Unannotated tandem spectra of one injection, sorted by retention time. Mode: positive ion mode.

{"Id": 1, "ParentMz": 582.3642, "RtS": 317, "ms2": [[102.074,9],[124.091,8],[133.095,21],[144.085,10],[177.123,11],[180.115,17],[188.115,7],[579.349,8],[579.852,7],[582.361,100]]}

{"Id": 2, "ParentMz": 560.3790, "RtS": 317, "ms2": [[102.073,47],[124.089,19],[133.095,100],[134.098,16],[146.101,14],[155.108,19],[177.124,32],[180.115,21],[185.177,20],[557.839,20]]}

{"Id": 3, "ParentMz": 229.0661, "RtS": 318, "ms2": [[127.062,8],[128.071,30],[129.078,17],[139.064,13],[155.068,8],[157.076,100],[158.079,13],[184.065,9],[185.072,28],[229.066,21]]}

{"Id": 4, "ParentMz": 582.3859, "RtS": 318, "ms2": [[102.074,42],[124.089,38],[133.096,100],[146.104,28],[155.109,29],[177.125,53],[180.113,44],[579.352,29],[579.854,20],[580.357,26]]}

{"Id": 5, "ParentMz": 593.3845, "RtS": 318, "ms2": [[131.081,28],[133.095,100],[144.087,85],[155.110,29],[166.101,50],[177.125,93],[180.114,40],[221.153,52],[303.192,52],[469.309,35]]}

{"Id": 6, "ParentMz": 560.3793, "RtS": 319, "ms2": [[102.075,66],[124.089,24],[131.080,13],[133.095,100],[155.110,31],[177.126,68],[180.113,18],[185.175,13],[557.338,22],[558.344,13]]}

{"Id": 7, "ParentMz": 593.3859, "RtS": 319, "ms2": [[133.095,94],[144.086,100],[166.101,50],[177.126,92],[180.114,39],[188.116,19],[221.155,40],[265.181,19],[287.165,19],[303.195,35]]}

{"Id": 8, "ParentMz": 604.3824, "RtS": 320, "ms2": [[102.075,11],[133.095,17],[146.103,5],[155.110,4],[177.124,9],[180.115,12],[601.367,6],[601.868,7],[602.364,5],[604.378,100]]}

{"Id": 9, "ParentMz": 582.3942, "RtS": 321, "ms2": [[102.075,57],[124.089,44],[133.096,100],[134.100,16],[146.104,22],[155.110,25],[177.124,62],[180.115,17],[579.352,12],[579.853,12]]}

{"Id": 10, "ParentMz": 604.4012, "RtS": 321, "ms2": [[102.074,30],[124.088,20],[133.096,100],[144.088,17],[146.103,28],[155.112,18],[177.124,47],[601.373,25],[601.870,26],[602.373,20]]}

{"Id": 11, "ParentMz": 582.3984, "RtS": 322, "ms2": [[102.076,35],[124.090,23],[133.096,100],[134.100,12],[146.107,15],[155.111,18],[177.127,39],[180.116,15],[579.362,11],[579.861,10]]}

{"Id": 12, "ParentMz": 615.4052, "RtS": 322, "ms2": [[133.096,100],[144.088,79],[166.102,64],[177.127,91],[180.116,46],[221.158,48],[469.290,59],[470.290,53],[594.378,39],[613.385,34]]}

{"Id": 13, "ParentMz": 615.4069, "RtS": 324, "ms2": [[133.096,100],[144.089,58],[166.104,32],[177.127,66],[180.116,19],[221.156,23],[344.195,19],[469.290,31],[470.295,19],[594.383,16]]}

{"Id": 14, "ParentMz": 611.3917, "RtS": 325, "ms2": [[133.097,45],[177.126,17],[180.120,22],[343.194,26],[344.202,58],[345.208,16],[468.286,100],[469.290,40],[593.379,69],[594.381,37]]}

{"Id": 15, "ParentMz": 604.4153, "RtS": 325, "ms2": [[102.076,39],[124.091,30],[133.097,100],[146.107,20],[155.112,30],[168.122,8],[175.112,14],[177.127,49],[199.142,9],[602.385,10]]}

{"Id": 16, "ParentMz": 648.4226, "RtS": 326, "ms2": [[102.076,8],[124.090,10],[133.096,22],[177.127,15],[221.154,4],[502.302,4],[645.403,12],[645.906,13],[646.406,7],[648.415,100]]}

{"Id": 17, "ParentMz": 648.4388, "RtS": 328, "ms2": [[102.075,53],[124.090,24],[133.097,100],[146.109,21],[155.114,31],[177.127,52],[180.116,19],[221.158,18],[645.411,31],[645.909,19]]}

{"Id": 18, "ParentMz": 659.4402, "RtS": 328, "ms2": [[133.098,100],[144.089,84],[166.103,52],[177.128,50],[180.119,21],[188.120,22],[221.158,21],[287.170,12],[303.195,12],[657.410,15]]}

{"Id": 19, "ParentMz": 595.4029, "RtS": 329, "ms2": [[343.197,23],[344.204,66],[345.213,86],[346.215,18],[468.291,9],[469.298,9],[470.308,100],[471.310,30],[593.386,16],[595.403,69]]}

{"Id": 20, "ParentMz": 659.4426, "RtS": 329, "ms2": [[133.098,100],[144.089,64],[166.104,45],[177.128,58],[178.130,18],[180.119,15],[188.120,26],[210.135,25],[221.160,24],[287.168,14]]}

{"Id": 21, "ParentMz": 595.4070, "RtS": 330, "ms2": [[166.102,6],[343.198,13],[344.206,26],[345.215,65],[346.218,13],[468.293,5],[470.311,100],[471.313,28],[593.389,7],[595.407,67]]}

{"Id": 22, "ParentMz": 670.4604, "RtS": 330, "ms2": [[102.076,30],[124.093,20],[133.098,100],[144.089,16],[146.106,28],[155.114,14],[177.129,59],[180.119,13],[667.428,15],[668.432,15]]}

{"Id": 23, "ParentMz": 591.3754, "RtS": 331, "ms2": [[126.103,3],[166.102,5],[180.119,3],[343.198,57],[344.206,72],[345.214,70],[468.293,15],[469.300,12],[470.310,100],[591.375,4]]}

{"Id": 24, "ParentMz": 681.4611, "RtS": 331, "ms2": [[124.090,16],[131.080,15],[133.098,100],[144.090,77],[155.110,14],[166.107,70],[177.128,68],[180.119,22],[188.121,37],[221.161,29]]}

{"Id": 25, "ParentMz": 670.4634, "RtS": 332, "ms2": [[102.076,32],[124.093,29],[133.098,100],[134.101,13],[146.108,14],[155.114,20],[177.128,44],[221.161,12],[667.425,11],[667.931,16]]}

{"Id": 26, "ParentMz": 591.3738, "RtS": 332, "ms2": [[126.103,2],[166.102,5],[180.118,3],[343.197,31],[344.205,43],[345.213,61],[468.292,7],[469.298,6],[470.309,100],[591.372,3]]}

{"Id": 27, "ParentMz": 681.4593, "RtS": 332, "ms2": [[133.098,100],[144.090,74],[166.105,47],[177.128,72],[178.132,18],[180.121,24],[188.121,27],[210.136,17],[221.159,30],[232.150,16]]}

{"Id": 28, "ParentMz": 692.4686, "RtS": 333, "ms2": [[102.076,27],[113.068,16],[124.092,23],[133.098,97],[144.092,15],[146.107,33],[155.112,32],[177.129,100],[689.444,25],[689.948,27]]}

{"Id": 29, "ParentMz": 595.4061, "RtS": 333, "ms2": [[166.101,8],[343.195,7],[344.203,19],[345.213,67],[346.215,20],[470.309,100],[471.310,42],[472.312,6],[593.384,4],[595.403,67]]}

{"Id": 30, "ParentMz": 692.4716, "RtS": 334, "ms2": [[102.076,28],[124.091,29],[131.081,13],[133.097,100],[146.106,25],[155.112,21],[177.128,68],[689.438,18],[689.942,24],[690.447,13]]}

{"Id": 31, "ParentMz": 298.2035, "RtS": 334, "ms2": [[126.102,37],[152.084,32],[166.100,67],[180.117,32],[211.141,36],[212.150,41],[213.157,53],[225.158,43],[271.168,36],[285.184,100]]}

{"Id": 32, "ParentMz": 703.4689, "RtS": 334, "ms2": [[124.090,15],[133.097,100],[134.103,17],[144.089,100],[166.106,51],[177.128,86],[180.116,24],[188.117,45],[210.133,19],[221.155,30]]}

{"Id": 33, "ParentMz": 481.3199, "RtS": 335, "ms2": [[133.097,73],[145.113,58],[161.145,61],[177.128,53],[187.165,73],[243.159,62],[309.211,76],[315.259,100],[325.242,62],[375.285,76]]}

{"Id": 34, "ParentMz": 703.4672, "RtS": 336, "ms2": [[133.097,76],[144.089,51],[155.111,10],[166.104,50],[177.127,100],[180.116,12],[188.115,27],[221.157,23],[525.327,10],[613.387,9]]}

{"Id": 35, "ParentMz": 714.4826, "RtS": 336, "ms2": [[102.075,21],[124.092,21],[133.097,100],[146.105,16],[155.110,22],[175.111,19],[177.127,43],[711.456,19],[711.957,11],[712.453,13]]}

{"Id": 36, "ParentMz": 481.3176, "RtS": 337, "ms2": [[133.097,90],[145.114,58],[173.145,55],[177.126,55],[187.163,64],[233.171,58],[243.157,71],[309.209,58],[315.258,100],[339.261,56]]}

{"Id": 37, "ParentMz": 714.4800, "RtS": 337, "ms2": [[102.075,51],[124.090,28],[133.097,100],[146.104,27],[155.112,35],[175.111,15],[177.127,63],[221.156,24],[711.448,25],[711.949,18]]}

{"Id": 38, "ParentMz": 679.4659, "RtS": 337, "ms2": [[102.075,19],[133.096,100],[144.087,63],[166.103,62],[175.114,27],[177.126,88],[180.116,36],[221.154,31],[293.213,21],[331.194,19]]}

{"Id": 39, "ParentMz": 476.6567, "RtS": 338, "ms2": [[102.074,23],[124.089,6],[133.095,38],[144.089,4],[146.104,6],[168.117,5],[177.125,16],[180.116,100],[181.119,19],[305.207,4]]}

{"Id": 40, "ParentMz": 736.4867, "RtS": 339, "ms2": [[102.074,23],[124.089,23],[133.096,100],[144.088,31],[146.104,16],[155.111,26],[177.126,66],[221.155,17],[733.463,32],[734.456,15]]}

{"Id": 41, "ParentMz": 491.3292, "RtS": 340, "ms2": [[102.074,63],[124.089,32],[133.095,100],[134.099,8],[144.084,13],[146.104,20],[155.108,14],[168.114,9],[177.124,54],[180.115,8]]}

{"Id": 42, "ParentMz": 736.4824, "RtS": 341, "ms2": [[102.074,26],[133.095,100],[144.086,17],[146.102,26],[155.111,21],[166.101,17],[175.110,22],[177.125,74],[733.453,17],[733.953,18]]}

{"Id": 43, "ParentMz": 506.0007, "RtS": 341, "ms2": [[102.073,50],[111.078,7],[124.088,31],[133.094,100],[144.086,12],[146.102,14],[155.107,12],[166.100,11],[177.123,42],[221.149,13]]}

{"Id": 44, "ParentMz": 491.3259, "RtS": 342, "ms2": [[102.073,52],[124.088,32],[131.076,7],[133.094,100],[134.095,8],[146.103,10],[155.108,13],[166.101,8],[174.082,7],[177.122,41]]}

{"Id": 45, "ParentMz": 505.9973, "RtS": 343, "ms2": [[102.072,46],[111.078,8],[124.086,34],[133.092,100],[134.096,10],[146.100,16],[155.107,12],[177.121,41],[188.113,9],[221.146,10]]}

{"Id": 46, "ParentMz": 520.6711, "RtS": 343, "ms2": [[102.072,41],[124.087,35],[131.074,8],[133.092,100],[144.084,14],[146.101,19],[155.105,12],[166.097,9],[168.113,9],[177.121,52]]}

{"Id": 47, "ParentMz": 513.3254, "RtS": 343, "ms2": [[102.073,23],[124.087,23],[133.092,100],[144.084,29],[146.100,24],[166.098,20],[177.121,59],[221.149,16],[481.287,17],[511.298,16]]}

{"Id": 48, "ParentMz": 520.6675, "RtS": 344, "ms2": [[102.071,54],[124.085,29],[133.091,100],[144.082,10],[146.099,16],[155.106,14],[166.096,8],[174.079,8],[177.119,47],[221.147,8]]}

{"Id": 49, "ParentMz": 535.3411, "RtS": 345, "ms2": [[102.071,38],[124.085,25],[133.091,100],[144.083,19],[146.100,17],[155.106,9],[166.095,10],[177.119,49],[180.108,13],[221.146,11]]}

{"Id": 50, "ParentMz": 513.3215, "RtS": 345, "ms2": [[102.071,46],[124.085,47],[133.091,100],[144.083,33],[146.098,23],[155.106,20],[168.111,26],[177.119,79],[180.109,17],[349.196,17]]}

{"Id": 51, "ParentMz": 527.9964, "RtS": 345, "ms2": [[102.071,36],[124.085,41],[133.091,100],[144.081,35],[146.100,26],[166.094,18],[177.120,57],[349.197,15],[525.974,19],[526.305,22]]}

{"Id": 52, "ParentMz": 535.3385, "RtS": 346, "ms2": [[102.071,52],[124.083,24],[133.091,100],[144.081,9],[146.098,12],[152.063,6],[155.104,13],[166.095,6],[177.118,33],[221.146,8]]}

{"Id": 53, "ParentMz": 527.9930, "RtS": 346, "ms2": [[102.070,33],[124.084,37],[133.090,100],[144.081,34],[166.095,21],[177.118,68],[221.143,19],[393.223,17],[437.249,17],[526.302,28]]}

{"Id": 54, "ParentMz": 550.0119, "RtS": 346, "ms2": [[102.070,45],[124.085,40],[133.090,100],[134.092,16],[144.081,19],[146.098,16],[155.104,21],[166.096,16],[177.117,49],[180.107,12]]}

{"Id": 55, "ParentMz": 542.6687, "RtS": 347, "ms2": [[102.071,34],[124.085,26],[133.090,100],[144.082,27],[146.097,25],[166.095,21],[177.117,70],[221.146,16],[393.222,16],[540.981,33]]}

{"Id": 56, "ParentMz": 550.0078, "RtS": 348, "ms2": [[102.069,52],[124.083,21],[133.088,100],[144.080,11],[146.096,21],[155.103,9],[166.093,15],[177.116,52],[188.109,10],[221.143,11]]}

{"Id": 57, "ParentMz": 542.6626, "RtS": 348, "ms2": [[102.069,42],[124.082,27],[133.088,100],[144.079,34],[146.098,17],[166.093,20],[177.115,71],[221.142,24],[349.192,18],[540.644,33]]}

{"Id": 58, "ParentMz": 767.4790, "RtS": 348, "ms2": [[102.066,32],[133.086,100],[134.093,27],[144.079,36],[166.092,82],[168.107,25],[177.116,69],[180.106,54],[221.143,36],[265.172,32]]}

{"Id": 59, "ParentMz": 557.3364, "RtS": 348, "ms2": [[124.084,27],[133.088,100],[144.080,47],[146.098,28],[155.104,23],[177.116,78],[180.105,23],[221.143,19],[555.309,35],[555.647,27]]}

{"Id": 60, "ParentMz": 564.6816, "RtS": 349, "ms2": [[102.069,36],[124.083,39],[133.089,100],[144.079,13],[146.097,15],[155.101,13],[166.093,13],[174.076,14],[177.116,47],[221.144,12]]}

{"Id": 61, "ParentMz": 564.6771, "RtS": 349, "ms2": [[102.068,51],[124.082,22],[133.087,100],[144.078,23],[146.095,23],[155.100,23],[166.092,17],[177.115,61],[188.104,19],[221.140,13]]}

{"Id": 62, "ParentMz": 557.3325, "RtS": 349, "ms2": [[102.068,46],[124.081,34],[133.088,100],[144.077,39],[166.091,28],[177.114,54],[180.105,22],[221.142,21],[555.307,31],[555.642,21]]}

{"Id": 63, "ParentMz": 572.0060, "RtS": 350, "ms2": [[102.069,50],[133.087,100],[144.077,34],[146.095,15],[166.090,22],[168.107,17],[177.113,54],[221.140,23],[569.978,22],[570.317,29]]}

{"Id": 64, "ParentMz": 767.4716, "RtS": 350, "ms2": [[125.061,22],[131.072,29],[133.088,39],[144.079,41],[166.093,20],[168.102,24],[177.115,39],[180.103,100],[232.131,32],[293.188,25]]}

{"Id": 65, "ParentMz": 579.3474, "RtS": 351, "ms2": [[102.068,40],[124.081,23],[133.086,100],[134.091,10],[144.077,19],[146.093,19],[155.100,13],[177.113,43],[210.115,10],[221.139,12]]}

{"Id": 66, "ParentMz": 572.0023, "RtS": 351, "ms2": [[102.067,36],[124.080,42],[133.086,100],[144.078,51],[146.095,20],[166.091,27],[177.112,75],[180.101,24],[221.138,34],[570.311,35]]}

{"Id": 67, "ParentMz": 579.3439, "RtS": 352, "ms2": [[102.066,42],[124.079,33],[133.085,100],[144.075,8],[146.092,13],[155.098,15],[166.088,8],[168.105,8],[177.110,55],[180.100,9]]}

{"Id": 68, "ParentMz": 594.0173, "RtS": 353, "ms2": [[102.067,27],[124.079,24],[133.084,63],[177.111,33],[299.173,57],[300.180,38],[344.171,17],[345.178,59],[470.262,100],[471.263,33]]}

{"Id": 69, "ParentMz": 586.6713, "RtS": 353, "ms2": [[102.067,26],[124.078,18],[133.085,100],[144.076,32],[146.094,19],[166.089,18],[177.111,51],[180.100,19],[584.651,27],[584.985,20]]}

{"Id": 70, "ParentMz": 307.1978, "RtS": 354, "ms2": [[108.079,5],[122.095,88],[123.098,8],[126.090,6],[136.110,4],[164.104,19],[180.099,5],[182.115,100],[183.118,13],[247.177,18]]}

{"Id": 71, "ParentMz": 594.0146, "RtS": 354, "ms2": [[102.066,33],[124.079,30],[133.083,68],[146.092,19],[177.109,44],[299.171,50],[300.179,75],[345.176,64],[470.256,100],[471.261,28]]}

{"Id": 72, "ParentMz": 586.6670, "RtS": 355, "ms2": [[102.066,25],[133.083,100],[144.075,55],[146.091,33],[166.089,35],[168.101,25],[177.109,90],[188.102,28],[584.639,29],[584.982,30]]}

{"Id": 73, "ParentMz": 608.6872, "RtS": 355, "ms2": [[102.065,21],[124.078,27],[133.085,89],[144.075,18],[146.091,20],[177.110,51],[180.099,100],[182.116,18],[303.166,45],[317.145,24]]}

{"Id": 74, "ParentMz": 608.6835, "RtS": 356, "ms2": [[102.065,32],[124.077,23],[133.083,71],[144.074,18],[177.108,46],[180.098,100],[181.101,16],[303.163,38],[307.195,16],[317.142,17]]}

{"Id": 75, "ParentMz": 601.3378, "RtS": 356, "ms2": [[102.065,22],[124.076,19],[133.083,100],[144.073,28],[146.089,15],[166.087,23],[177.108,49],[221.133,16],[599.318,20],[599.651,19]]}

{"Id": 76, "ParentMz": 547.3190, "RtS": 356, "ms2": [[102.065,37],[133.083,100],[177.107,69],[180.097,32],[272.143,27],[297.152,32],[298.161,79],[299.165,28],[422.232,60],[547.317,46]]}

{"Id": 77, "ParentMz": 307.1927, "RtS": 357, "ms2": [[108.077,4],[122.093,86],[123.096,8],[126.087,6],[136.107,5],[164.102,17],[180.095,4],[182.112,100],[183.115,9],[247.173,16]]}

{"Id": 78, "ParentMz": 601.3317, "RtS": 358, "ms2": [[124.076,27],[133.081,100],[144.072,25],[146.089,32],[166.084,25],[177.107,73],[178.109,18],[180.095,32],[599.304,20],[599.645,19]]}

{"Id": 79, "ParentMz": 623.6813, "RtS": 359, "ms2": [[102.063,23],[124.076,13],[133.080,58],[144.071,13],[146.087,13],[177.105,35],[221.129,8],[539.983,13],[557.998,7],[622.000,100]]}

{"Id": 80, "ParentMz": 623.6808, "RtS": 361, "ms2": [[102.063,41],[124.075,17],[133.080,68],[144.071,11],[146.088,15],[155.091,13],[177.103,39],[180.092,12],[539.981,14],[622.001,100]]}

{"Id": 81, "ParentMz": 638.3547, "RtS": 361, "ms2": [[102.063,38],[124.074,19],[133.080,100],[144.070,18],[146.087,19],[166.080,18],[168.096,20],[177.106,51],[329.168,96],[330.173,36]]}

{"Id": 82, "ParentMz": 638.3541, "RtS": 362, "ms2": [[102.062,47],[124.075,31],[133.080,100],[144.069,20],[146.086,19],[155.091,24],[177.104,48],[180.093,31],[329.169,75],[330.174,30]]}

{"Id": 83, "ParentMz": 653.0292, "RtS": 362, "ms2": [[102.063,30],[124.074,34],[133.080,100],[146.087,28],[155.092,29],[166.082,34],[168.096,26],[177.104,50],[180.093,29],[188.096,19]]}

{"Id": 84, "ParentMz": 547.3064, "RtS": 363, "ms2": [[108.074,22],[133.078,31],[137.054,31],[149.058,21],[168.096,27],[180.092,100],[262.112,26],[272.141,21],[298.158,23],[422.218,29]]}

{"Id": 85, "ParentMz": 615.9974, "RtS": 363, "ms2": [[124.074,24],[133.080,70],[144.071,30],[146.089,26],[168.095,27],[177.105,58],[180.094,64],[182.108,100],[287.125,29],[307.188,75]]}

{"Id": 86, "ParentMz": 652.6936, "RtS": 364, "ms2": [[102.062,28],[124.073,38],[133.079,100],[144.067,26],[146.087,21],[155.092,30],[168.097,20],[175.087,18],[177.104,51],[337.126,35]]}

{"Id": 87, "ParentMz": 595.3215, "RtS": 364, "ms2": [[133.079,26],[166.078,16],[180.094,16],[303.075,15],[344.151,19],[345.165,69],[346.169,14],[470.243,100],[471.250,29],[595.320,52]]}

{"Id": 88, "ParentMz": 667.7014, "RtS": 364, "ms2": [[102.062,27],[124.074,40],[133.080,100],[144.072,26],[146.087,39],[155.093,27],[166.080,15],[175.087,16],[177.105,45],[221.130,22]]}

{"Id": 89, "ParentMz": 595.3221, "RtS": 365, "ms2": [[133.085,17],[168.095,17],[180.095,27],[300.166,13],[344.157,12],[345.166,75],[346.171,11],[470.245,100],[471.247,34],[595.322,63]]}

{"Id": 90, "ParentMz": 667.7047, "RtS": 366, "ms2": [[102.063,51],[120.076,23],[124.076,39],[133.079,100],[136.071,22],[144.070,24],[146.086,43],[177.104,58],[180.095,39],[309.176,30]]}

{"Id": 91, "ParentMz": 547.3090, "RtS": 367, "ms2": [[102.062,43],[124.075,76],[133.081,100],[144.069,30],[166.081,28],[168.094,26],[177.105,70],[180.094,34],[299.165,82],[300.170,54]]}

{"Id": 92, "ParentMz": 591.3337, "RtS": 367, "ms2": [[133.081,32],[168.094,37],[180.095,52],[299.165,28],[300.170,26],[343.150,30],[344.158,31],[345.168,58],[466.208,28],[470.246,100]]}

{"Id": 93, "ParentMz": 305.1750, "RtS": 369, "ms2": [[120.077,24],[122.092,62],[126.089,20],[136.070,25],[138.088,21],[164.065,53],[164.101,26],[180.095,100],[182.110,90],[247.175,23]]}

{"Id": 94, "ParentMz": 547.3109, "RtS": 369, "ms2": [[102.063,10],[124.075,8],[133.080,20],[177.106,14],[299.164,70],[300.172,100],[301.174,23],[424.244,15],[425.251,19],[426.259,8]]}

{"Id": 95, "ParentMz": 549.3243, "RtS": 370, "ms2": [[133.080,5],[180.095,4],[299.166,48],[300.174,100],[301.178,23],[302.180,3],[424.247,15],[425.253,20],[426.258,8],[549.325,26]]}

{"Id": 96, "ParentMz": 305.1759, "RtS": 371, "ms2": [[120.078,24],[121.084,17],[122.092,50],[126.086,21],[136.071,68],[138.088,19],[164.065,76],[164.100,20],[180.097,100],[182.111,75]]}

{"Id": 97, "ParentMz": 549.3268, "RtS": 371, "ms2": [[133.081,2],[227.147,2],[299.167,51],[300.175,100],[301.178,22],[302.180,3],[424.247,13],[425.254,20],[426.259,6],[549.328,28]]}

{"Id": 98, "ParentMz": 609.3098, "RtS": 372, "ms2": [[102.063,7],[124.074,5],[133.082,10],[180.097,100],[181.100,10],[182.075,9],[303.162,29],[304.162,11],[317.138,4],[484.231,8]]}

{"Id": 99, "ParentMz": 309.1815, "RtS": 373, "ms2": [[122.092,90],[126.088,35],[136.106,24],[164.100,27],[173.131,21],[180.095,30],[181.102,17],[182.112,100],[189.076,13],[247.171,23]]}

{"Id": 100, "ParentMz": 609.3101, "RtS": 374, "ms2": [[102.065,5],[124.074,7],[133.082,10],[177.106,6],[180.097,100],[181.100,11],[287.131,6],[303.163,38],[304.164,6],[484.229,10]]}

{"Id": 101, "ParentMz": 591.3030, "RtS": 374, "ms2": [[102.064,15],[133.082,36],[146.090,14],[177.106,14],[299.130,55],[464.203,14],[466.218,100],[467.224,33],[468.232,13],[591.300,29]]}

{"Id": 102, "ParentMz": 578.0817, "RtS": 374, "ms2": [[102.064,80],[124.076,56],[133.082,100],[144.072,32],[146.091,26],[168.098,20],[177.107,54],[180.095,38],[422.226,25],[436.160,35]]}

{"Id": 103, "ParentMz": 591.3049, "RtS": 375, "ms2": [[102.064,18],[124.077,10],[133.083,22],[177.108,10],[299.131,39],[300.134,8],[466.222,100],[467.224,30],[468.234,9],[591.304,20]]}

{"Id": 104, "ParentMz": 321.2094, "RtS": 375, "ms2": [[108.077,8],[126.091,12],[136.109,87],[137.112,9],[166.082,10],[178.116,19],[196.128,100],[197.129,19],[234.140,7],[261.189,19]]}

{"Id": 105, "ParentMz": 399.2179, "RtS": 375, "ms2": [[107.046,21],[108.078,21],[150.088,19],[166.083,7],[168.098,100],[169.100,11],[272.121,11],[274.138,14],[275.168,12],[293.179,12]]}

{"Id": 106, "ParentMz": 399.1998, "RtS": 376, "ms2": [[107.041,29],[108.073,28],[150.081,19],[168.090,100],[169.092,10],[233.148,5],[272.110,7],[274.124,14],[275.156,12],[293.165,11]]}

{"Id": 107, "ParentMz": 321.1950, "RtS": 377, "ms2": [[121.081,9],[122.086,8],[126.083,11],[136.103,75],[137.105,11],[150.117,10],[178.110,12],[196.119,100],[197.122,14],[261.176,16]]}

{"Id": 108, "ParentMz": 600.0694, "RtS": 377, "ms2": [[102.060,41],[124.072,49],[131.059,14],[133.076,100],[144.065,11],[155.089,22],[177.098,47],[180.089,33],[293.165,11],[472.213,11]]}

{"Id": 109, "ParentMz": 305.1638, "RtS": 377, "ms2": [[120.071,12],[121.080,12],[122.087,12],[136.066,22],[136.102,12],[138.079,18],[164.058,47],[180.088,100],[181.092,11],[182.103,32]]}

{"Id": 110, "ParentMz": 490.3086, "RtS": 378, "ms2": [[102.059,11],[161.118,20],[255.189,16],[273.197,56],[383.259,27],[412.284,24],[430.293,100],[431.296,26],[472.297,11],[490.306,40]]}

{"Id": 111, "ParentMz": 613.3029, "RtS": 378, "ms2": [[102.058,8],[124.068,5],[126.080,3],[133.074,12],[146.082,2],[177.098,8],[180.086,100],[181.089,14],[303.144,2],[305.160,5]]}

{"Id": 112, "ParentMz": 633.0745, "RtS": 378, "ms2": [[102.058,53],[124.069,69],[133.074,100],[146.080,24],[155.085,26],[168.090,13],[177.096,46],[180.087,19],[188.090,13],[221.118,15]]}

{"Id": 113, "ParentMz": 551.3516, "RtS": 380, "ms2": [[133.085,18],[299.171,26],[300.180,57],[301.187,72],[302.191,12],[425.262,17],[426.270,100],[427.273,29],[549.336,14],[551.353,70]]}

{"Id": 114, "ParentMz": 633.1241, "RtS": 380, "ms2": [[102.066,45],[124.079,21],[133.084,100],[144.076,12],[146.092,21],[155.097,15],[166.086,12],[177.111,31],[180.101,23],[221.137,12]]}

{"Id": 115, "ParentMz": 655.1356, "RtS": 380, "ms2": [[102.066,58],[124.079,36],[133.084,100],[144.076,11],[146.092,22],[155.096,11],[166.088,13],[177.111,61],[180.100,17],[221.136,14]]}

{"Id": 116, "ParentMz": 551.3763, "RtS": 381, "ms2": [[102.071,23],[124.085,22],[133.090,42],[177.118,22],[299.186,16],[300.192,36],[301.201,65],[426.290,100],[427.292,34],[551.377,59]]}

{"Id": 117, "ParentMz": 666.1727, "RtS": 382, "ms2": [[102.070,38],[124.084,34],[133.090,100],[144.082,18],[146.097,29],[155.104,19],[168.109,14],[177.119,43],[180.109,10],[221.146,13]]}

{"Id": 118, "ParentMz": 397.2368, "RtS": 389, "ms2": [[131.081,18],[150.089,13],[157.101,21],[168.099,100],[180.096,15],[209.129,14],[236.138,15],[272.127,13],[275.181,19],[293.179,15]]}

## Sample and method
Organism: Homo sapiens
MS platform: maXis
Study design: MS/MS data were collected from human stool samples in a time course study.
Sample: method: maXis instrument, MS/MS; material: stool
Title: Human Stool Study from Human Stool
